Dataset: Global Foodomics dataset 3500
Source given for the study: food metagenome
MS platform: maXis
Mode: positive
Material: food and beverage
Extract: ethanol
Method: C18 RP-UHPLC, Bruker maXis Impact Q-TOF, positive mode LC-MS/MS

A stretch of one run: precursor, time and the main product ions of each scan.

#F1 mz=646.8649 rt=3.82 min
Peak m/z  norm. int.
635.4134  3
634.4118  8
438.2966  4
325.2148  4
245.1258  13
244.1228  100
227.0970  6
226.1489  15
201.1182  8
173.1239  11
147.0724  24
130.0460  4
129.0983  3
70.0637  3

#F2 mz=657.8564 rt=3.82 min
Peak m/z  norm. int.
576.2883  18
510.7698  15
475.7719  17
438.2973  17
425.2394  14
354.2047  21
325.2137  15
244.1230  23
226.1493  53
226.1127  37
218.1073  20
216.0925  15
201.1181  38
201.0830  35
200.0967  41
173.1241  100
169.1287  16
129.0992  29

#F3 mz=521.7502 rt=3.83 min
Peak m/z  norm. int.
432.1759  24
421.2044  8
286.1435  20
277.1494  9
269.1173  47
261.1368  14
251.1080  15
249.1580  9
227.0981  10
200.1358  11
193.0924  8
148.0569  58
137.0759  12
136.0726  100
130.0455  25
102.0522  11
86.0943  27
84.0426  9

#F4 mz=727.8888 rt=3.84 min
Peak m/z  norm. int.
701.8852  3
634.4125  6
506.2081  3
489.2269  5
440.2348  4
438.2970  4
340.1780  3
325.2190  3
299.1553  3
251.1367  3
245.1263  12
244.1225  100
227.0961  10
226.1486  6
147.0701  9
130.0458  3

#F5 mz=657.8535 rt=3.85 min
Peak m/z  norm. int.
576.2842  22
438.2939  22
354.2021  33
325.2143  22
226.1483  70
226.1106  44
218.1061  24
201.1166  53
201.0797  59
200.0975  51
198.1193  19
174.1241  20
173.1230  100
129.0976  45
115.0820  19
101.0669  25
84.0424  21
70.0637  19

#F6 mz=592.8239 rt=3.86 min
Peak m/z  norm. int.
581.3069  12
575.3120  16
574.8127  23
566.3104  17
565.8076  15
551.3052  23
550.8040  31
468.2317  20
339.1923  10
245.1598  14
244.1579  100
234.1245  12
226.1483  15
226.1103  32
217.1196  10
216.1159  69
198.1104  21
129.0975  17

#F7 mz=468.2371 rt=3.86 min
Peak m/z  norm. int.
295.1556  6
278.1327  3
249.1487  4
221.0851  9
194.0939  4
193.0917  21
171.1089  4
159.0855  4
137.0725  10
136.0719  100
136.0356  4
132.0984  5
119.0458  4
86.0946  9

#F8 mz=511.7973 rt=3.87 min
Peak m/z  norm. int.
469.2332  14
468.2289  45
462.7670  22
462.2646  42
371.1797  20
339.1905  29
245.1586  16
244.1569  100
243.1260  25
242.1409  14
226.1475  12
226.1103  67
198.1171  23
197.1221  19
147.1070  25
129.0974  14
115.0828  13
70.0629  15

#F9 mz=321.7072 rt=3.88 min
Peak m/z  norm. int.
288.1924  100
272.1696  10
271.1685  54
256.1655  13
253.1551  34
229.1442  13
212.1221  13
199.1736  11
197.1214  30
196.1368  53
185.0984  16
175.1131  61
156.1078  11
152.1015  11
115.0825  10
112.0817  17
86.0932  68
84.0424  16

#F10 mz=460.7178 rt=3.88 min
Peak m/z  norm. int.
396.1979  38
348.1826  29
325.1630  17
315.1794  16
297.1702  55
279.1591  40
277.1432  21
249.1507  37
246.1062  20
245.1053  100
234.1243  25
217.1226  29
216.1163  94
200.1322  53
198.1066  32
180.0944  21
120.0762  32
70.0633  26

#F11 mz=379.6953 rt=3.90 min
Peak m/z  norm. int.
270.1713  22
252.1615  15
246.1078  13
245.1053  100
227.0946  9
218.1281  10
217.1253  58
200.1418  12
199.1364  78
197.1213  10
174.1220  11
171.1427  97
169.1274  12
169.0917  43
141.0974  39
120.0765  61
72.0788  27
70.0633  49

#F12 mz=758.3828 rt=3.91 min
Peak m/z  norm. int.
758.3829  16
561.2541  5
560.2523  14
514.2838  8
490.2206  11
489.2177  40
486.2910  6
392.1687  9
367.2224  7
316.1550  8
296.1506  4
270.1721  8
246.1085  12
245.1054  100
217.1260  14
199.1372  11
171.1435  5
169.0916  7
